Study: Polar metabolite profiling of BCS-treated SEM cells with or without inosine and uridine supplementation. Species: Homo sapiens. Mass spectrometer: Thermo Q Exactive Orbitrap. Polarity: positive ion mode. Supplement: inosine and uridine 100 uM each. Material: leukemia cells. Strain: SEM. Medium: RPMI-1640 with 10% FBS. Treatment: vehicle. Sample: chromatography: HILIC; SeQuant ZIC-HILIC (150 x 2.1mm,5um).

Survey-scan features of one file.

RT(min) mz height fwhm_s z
3.14 213.087 2.8e5 40 -
3.14 111.493 2.1e5 41 -
3.14 517.305 1.3e5 7 -
3.14 191.143 1.2e5 14 -
3.15 71.939 3.8e5 14 -
3.15 446.226 2.9e5 37 -
3.15 445.720 1.9e5 13 -
3.15 146.117 1.3e5 25 -
3.15 147.076 1.3e5 10 -
3.17 449.968 6.9e5 41 1
3.17 202.180 2.8e5 24 -
3.17 465.286 1.7e5 23 -
3.17 537.192 1.3e5 59 -
3.17 344.299 1.1e5 8 -
3.19 354.120 2.1e5 32 -
3.19 137.071 2.1e5 31 -
3.19 84.620 1.9e5 17 -
3.19 139.087 1.5e5 12 -
3.19 315.088 1.4e5 17 -
3.19 246.114 1.3e5 39 -
3.19 251.047 1.1e5 22 -
3.19 216.196 9.9e4 30 -
3.19 381.170 9.6e4 9 -
3.21 841.948 6.8e5 48 1
3.21 488.357 2.5e5 63 -
3.21 198.087 1.7e5 44 -
3.21 446.220 1.7e5 17 -
3.21 445.927 1.6e5 29 -
3.23 245.095 2.0e5 39 -
3.23 72.050 1.8e5 39 -
3.23 492.985 1.7e5 54 -
3.23 845.438 1.7e5 32 -
3.23 309.126 1.4e5 22 -
3.23 506.256 1.4e5 20 -
3.23 90.547 1.3e5 26 -
3.23 144.065 1.1e5 30 -
3.25 184.097 2.0e5 47 -
3.25 561.331 1.2e5 18 -
3.25 116.070 1.2e5 18 -
3.25 428.248 1.1e5 9 -
3.25 310.310 1.1e5 15 -
3.25 331.222 9.9e4 13 -
3.25 605.549 8.7e4 17 -
3.27 380.168 3.4e5 111 -
3.27 502.244 1.4e5 10 -
3.27 720.469 1.2e5 12 -
3.27 322.295 1.0e5 5 -
3.29 203.103 1.3e5 8 -
3.31 152.071 2.8e5 17 -
3.33 650.467 1.9e5 60 -
3.33 233.099 1.6e5 15 -
3.33 330.336 1.1e5 8 -
3.33 228.159 1.1e5 7 -
3.33 112.039 1.0e5 7 -
3.35 840.642 1.3e5 8 -
3.35 188.092 9.5e4 17 -
3.35 282.279 8.1e4 23 -
3.35 779.577 7.9e4 9 -
3.37 340.103 1.6e5 14 -
3.37 184.170 1.1e5 17 -
3.37 123.100 7.6e4 10 -
3.40 113.071 5.1e5 15 -
3.40 381.170 1.2e5 20 -
3.40 203.062 9.3e4 21 -
3.42 174.076 1.6e5 38 -
3.42 228.144 1.5e5 17 -
3.42 95.060 1.2e5 10 -
3.42 150.055 1.2e5 17 -
3.44 186.076 3.3e5 22 -
3.44 843.945 2.1e5 37 -
3.44 231.097 1.5e5 20 -
3.44 84.620 1.4e5 9 -
3.44 252.034 1.0e5 6 -
3.44 294.115 1.0e5 23 -
3.46 491.983 5.5e5 123 -
3.46 131.034 3.8e5 13 -
3.46 235.007 3.8e5 12 -
3.46 168.066 3.2e5 22 -
3.46 332.330 2.4e5 51 -
3.46 125.090 1.5e5 32 -
3.46 98.071 1.4e5 8 -
3.46 446.233 1.3e5 15 -
3.48 414.227 3.5e5 13 -
3.48 90.108 2.1e5 22 -
3.48 271.093 1.3e5 39 -
3.48 194.117 1.1e5 20 -
3.48 736.575 1.0e5 8 -
3.48 771.607 9.6e4 9 -
3.48 309.126 9.5e4 9 -
3.48 229.154 8.5e4 22 -
3.50 218.139 3.2e5 20 -
3.50 749.621 9.1e4 18 -
3.52 241.154 2.4e5 24 -
3.52 247.088 1.2e5 36 -
3.52 171.076 1.1e5 20 -
3.52 138.055 1.1e5 18 -
3.52 202.216 9.5e4 23 -
3.52 153.091 8.8e4 9 -
3.54 230.066 3.6e5 20 -
3.54 164.055 1.4e5 17 -
3.54 174.128 1.4e5 20 -
3.54 84.620 1.2e5 15 -
3.54 213.160 1.0e5 59 -
3.54 796.584 9.8e4 36 -
3.54 180.175 9.3e4 10 -
3.54 128.107 8.6e4 9 -
3.56 127.087 2.3e5 18 -
3.56 708.487 1.5e5 47 -
3.56 290.240 9.6e4 17 -
3.58 425.287 1.9e5 38 -
3.58 468.388 1.3e5 20 -
3.58 206.083 9.0e4 24 -
3.58 722.508 8.5e4 8 -
3.60 254.108 1.0e5 8 -
3.60 512.415 9.1e4 9 -
3.60 396.200 8.1e4 10 -
3.60 621.439 8.1e4 8 -
3.60 658.509 6.3e4 12 -
3.61 570.458 1.2e5 41 -
3.61 776.555 1.1e5 6 -
3.61 418.946 9.1e4 25 -
3.61 502.244 8.2e4 14 -
3.63 844.435 2.8e5 124 -
3.65 840.642 8.0e4 20 -
3.67 172.060 3.7e5 21 -
3.67 340.348 1.2e5 18 -
3.67 164.143 1.1e5 111 -
3.69 81.045 1.4e5 41 -
3.69 692.557 8.1e4 25 -
3.69 152.047 7.7e4 43 -
3.71 168.011 3.1e5 6 -
3.71 184.006 2.4e5 13 -
3.71 336.023 2.2e5 6 -
3.71 319.020 2.0e5 6 -
3.71 526.432 1.6e5 75 -
3.71 116.071 9.4e4 22 -
3.73 430.001 6.8e5 6 -
3.73 150.112 6.5e5 22 -
3.73 680.479 6.2e5 5 1
3.73 443.040 5.6e5 5 -
3.73 253.104 5.3e5 110 -
3.73 285.094 5.2e5 107 -
3.73 162.076 4.9e5 24 -
3.73 648.379 4.4e5 6 -
3.73 604.354 4.4e5 5 -
3.73 628.381 4.3e5 10 -
3.73 393.286 3.9e5 7 -
3.73 140.082 3.8e5 6 -
3.73 444.033 3.7e5 9 -
3.73 560.327 3.6e5 9 -
3.73 532.384 3.5e5 93 -
3.73 476.306 3.4e5 6 -
3.73 364.989 3.4e5 6 -
3.73 337.031 3.4e5 6 -
3.73 716.434 3.4e5 7 -
3.73 407.000 3.3e5 7 -
3.73 606.369 3.2e5 6 -
3.73 125.071 2.9e5 5 -
3.73 112.087 2.9e5 6 -
3.73 102.128 2.7e5 100 -
3.73 241.028 2.6e5 5 -
3.73 672.408 2.6e5 6 -
3.73 283.078 2.6e5 7 -
3.73 90.547 2.6e5 14 -
3.73 304.299 2.5e5 30 -
3.73 482.404 2.4e5 14 -
3.73 721.505 1.8e5 7 -
3.73 665.464 1.8e5 20 -
3.73 155.045 1.7e5 30 -
3.73 436.932 1.7e5 26 -
3.73 111.055 1.7e5 18 -
3.73 818.929 1.6e5 21 -
3.73 506.257 1.6e5 8 -
3.73 88.112 1.6e5 13 -
3.73 719.465 1.6e5 13 -
3.73 337.329 1.5e5 10 -
3.73 281.099 1.4e5 12 -
3.73 370.331 1.4e5 33 -
3.73 188.092 1.4e5 12 -
3.73 239.175 1.4e5 16 -
3.73 403.119 1.4e5 25 -
3.73 217.071 1.4e5 48 -
3.73 146.118 1.3e5 20 -
3.73 254.211 1.3e5 10 -
3.73 87.623 1.2e5 16 -
3.73 752.516 1.2e5 15 -
3.73 160.097 1.1e5 9 -
3.73 577.413 1.1e5 23 -
3.73 830.906 1.1e5 36 -
3.73 350.304 1.1e5 23 -
3.73 424.363 1.1e5 10 -
3.73 210.134 9.8e4 25 -
3.73 251.047 9.1e4 12 -
3.75 114.066 6.6e5 5 -
3.75 270.061 2.8e5 40 -
3.75 731.541 1.1e5 12 -
3.75 766.571 9.0e4 10 -
3.75 380.337 8.1e4 28 -
3.75 284.294 7.1e4 22 -
3.77 83.060 5.4e5 9 -
3.77 414.051 2.4e5 13 -
3.77 103.054 1.2e5 29 -
3.77 137.059 1.0e5 13 -
3.77 217.140 9.8e4 31 -
3.77 276.071 9.0e4 17 -
3.77 199.144 8.8e4 12 -
3.77 155.107 8.7e4 17 -
3.77 99.055 6.7e4 9 -
3.79 414.223 3.5e5 22 -
3.79 414.059 2.1e5 7 -
3.79 362.157 1.0e5 23 -
3.79 152.107 9.5e4 26 -
3.81 414.232 4.5e5 20 -
3.81 176.105 1.2e5 16 -
3.81 810.038 8.8e4 7 -
3.81 725.529 7.2e4 9 -
3.81 312.126 6.6e4 9 -
3.83 84.508 2.0e5 9 -
3.83 572.085 1.6e5 26 -
3.83 414.241 1.5e5 22 -
3.83 414.067 1.4e5 15 -
3.83 562.057 1.2e5 23 -
3.83 242.211 9.1e4 18 -
3.83 228.232 8.1e4 31 -
3.83 86.060 7.9e4 7 -
3.83 350.156 6.3e4 20 -
3.83 176.052 6.2e4 16 -
3.83 152.071 6.0e4 15 -
3.84 158.118 1.9e5 24 -
3.84 118.065 1.9e5 24 -
3.84 90.218 1.1e5 26 -
3.84 305.268 7.3e4 8 -
3.84 297.242 7.3e4 6 -
3.86 158.090 1.6e5 31 -
3.88 83.060 6.1e5 16 -
3.88 140.080 1.4e5 55 -
3.88 166.094 7.9e4 12 -
3.88 186.222 7.5e4 24 -
3.88 445.176 7.4e4 14 -
3.90 131.049 1.1e5 28 -
3.90 294.154 9.9e4 68 -
3.90 424.363 8.9e4 12 -
3.90 209.102 8.8e4 7 -
3.90 142.123 7.7e4 9 -
3.92 111.081 3.4e5 18 -
3.92 87.623 1.2e5 23 -
3.92 199.116 1.2e5 25 -
3.92 87.399 1.1e5 12 -
3.92 400.304 1.1e5 32 -
3.92 291.060 9.8e4 22 -
3.92 152.034 8.4e4 32 -
3.92 282.279 6.4e4 13 -
3.92 331.001 6.2e4 14 -
3.94 178.118 9.2e4 17 -
3.94 381.170 7.4e4 22 -
3.96 175.144 2.5e5 28 -
3.96 648.379 1.0e5 13 -
3.96 290.240 1.0e5 14 -
3.96 171.103 9.2e4 26 -
3.96 818.929 8.6e4 25 -
3.96 194.118 7.9e4 29 -
3.96 621.439 7.8e4 10 -
3.98 268.175 1.6e5 30 -
3.98 178.159 1.5e5 75 -
3.98 256.263 7.5e4 16 -
3.98 701.558 7.2e4 21 -
3.98 142.086 5.8e4 18 -
4.00 290.058 4.7e5 30 -
4.00 90.547 1.1e5 18 -
4.00 277.200 9.9e4 22 -
4.00 289.046 7.2e4 9 -
4.00 814.460 6.4e4 12 -
4.00 870.945 5.8e4 7 -
4.02 520.334 1.0e5 8 -
4.02 190.086 8.8e4 20 -
4.02 155.107 7.5e4 39 -
4.02 340.348 7.0e4 7 -
4.02 156.102 6.3e4 13 -
4.04 190.107 8.9e4 12 -
4.04 251.047 7.3e4 18 -
4.04 226.159 6.6e4 7 -
4.06 254.211 8.4e4 13 -
4.06 716.557 7.1e4 10 -
4.08 74.060 1.1e5 36 -
4.09 396.200 5.3e4 12 -
4.11 72.050 9.3e4 9 -
4.11 269.211 6.4e4 15 -
4.13 201.087 2.5e5 32 -
4.13 87.399 9.8e4 17 -
4.13 533.388 8.5e4 18 -
4.13 174.185 7.5e4 22 -
4.13 780.587 7.4e4 15 -
4.13 117.102 5.9e4 15 -
4.15 414.091 1.1e5 10 -
4.15 343.188 6.0e4 7 -
4.17 354.336 6.0e5 5 -
4.17 83.060 5.2e5 10 -
4.17 103.500 3.7e5 49 -
4.17 414.051 3.5e5 20 -
4.17 413.952 2.9e5 16 -
4.17 620.436 2.9e5 10 -
4.17 141.139 2.3e5 12 -
4.17 367.004 2.0e5 10 -
4.17 395.994 2.0e5 9 -
4.17 90.547 1.6e5 14 -
4.17 413.023 1.1e5 10 -
4.17 216.196 1.1e5 21 -
4.17 280.162 1.1e5 15 -
4.17 474.011 1.0e5 10 -
4.17 433.330 1.0e5 46 -
4.17 116.071 9.7e4 18 -
4.17 752.515 9.4e4 17 -
4.17 447.346 9.1e4 20 -
4.17 218.102 8.6e4 10 -
4.17 337.330 8.3e4 38 -
4.17 213.087 7.8e4 16 -
4.17 256.227 7.8e4 26 -
4.17 190.107 7.5e4 7 -
4.17 750.542 7.4e4 8 -
4.17 256.263 7.0e4 8 -
4.17 180.175 7.0e4 8 -
4.19 138.055 8.1e4 14 -
4.19 368.264 7.6e4 30 -
4.21 184.006 1.4e5 15 -
4.21 101.071 1.0e5 31 -
4.21 192.138 9.4e4 28 -
4.21 156.102 9.1e4 13 -
4.21 86.060 9.0e4 17 -
4.21 132.105 8.6e4 7 -
4.23 418.009 4.4e5 61 -
4.23 814.972 2.0e5 49 -
4.23 205.071 1.4e5 10 -
4.23 158.190 1.4e5 74 -
4.25 72.050 7.9e4 15 -
4.25 796.585 7.5e4 10 -
4.25 166.083 6.8e4 18 -
4.25 286.097 6.7e4 10 -
4.27 144.102 1.7e5 16 -
4.27 160.097 5.5e4 7 -
4.27 271.226 4.9e4 11 -
4.29 205.126 2.3e5 20 -
4.29 290.268 5.2e4 7 -
4.31 379.972 5.1e5 67 -
4.31 270.315 1.7e5 30 -
4.31 90.218 1.3e5 26 -
4.32 560.046 1.3e5 16 -
4.32 415.230 1.2e5 40 -
4.32 115.086 9.7e4 20 -
4.32 277.199 9.5e4 104 -
4.32 87.399 8.5e4 9 -
4.34 84.508 1.2e5 22 -
4.34 315.174 9.7e4 41 -
4.34 206.102 8.9e4 51 -
4.34 577.413 7.7e4 10 -
4.34 123.092 7.1e4 8 -
4.34 85.028 5.4e4 11 -
4.36 89.995 3.7e5 24 -
4.36 87.100 2.1e5 23 -
4.36 199.144 1.1e5 83 -
4.36 103.751 9.5e4 53 -
4.36 209.092 9.0e4 31 -
4.36 404.308 8.1e4 10 -
4.36 90.330 6.4e4 10 -
4.36 301.089 5.7e4 14 -
4.36 103.626 5.7e4 15 -
4.36 137.071 5.5e4 14 -
4.38 413.788 4.5e5 20 1
4.38 396.980 4.0e5 32 1
4.38 103.500 3.6e5 28 -
4.38 90.108 3.4e5 62 -
4.38 380.964 2.7e5 37 -
4.38 869.943 2.0e5 21 -
4.38 350.985 1.8e5 41 -
4.38 142.062 1.4e5 7 -
4.38 90.218 1.2e5 15 -
4.38 415.237 1.1e5 11 -
4.38 380.337 8.7e4 23 -
4.38 403.234 5.8e4 7 -
4.40 144.066 1.4e5 36 -
4.40 414.781 1.3e5 21 -
4.40 350.326 9.4e4 18 -
4.42 149.064 1.1e5 17 -
4.42 123.100 1.0e5 69 -
4.42 362.973 9.6e4 43 -
4.42 87.623 8.0e4 6 -
4.42 152.071 5.6e4 15 -
4.42 103.999 5.4e4 14 -
4.42 806.568 5.4e4 5 -
4.42 71.085 5.0e4 9 -
4.42 193.123 4.8e4 12 -
4.44 191.143 6.7e4 12 -
4.44 86.098 6.6e4 18 -
4.44 87.511 4.5e4 7 -
4.46 413.781 6.6e5 21 -
4.46 414.239 3.3e5 13 -
4.46 414.985 2.7e5 29 -
4.46 138.091 7.0e4 9 -
4.48 203.074 1.1e5 26 -
4.48 354.120 7.9e4 21 -
4.50 414.222 4.2e5 16 -
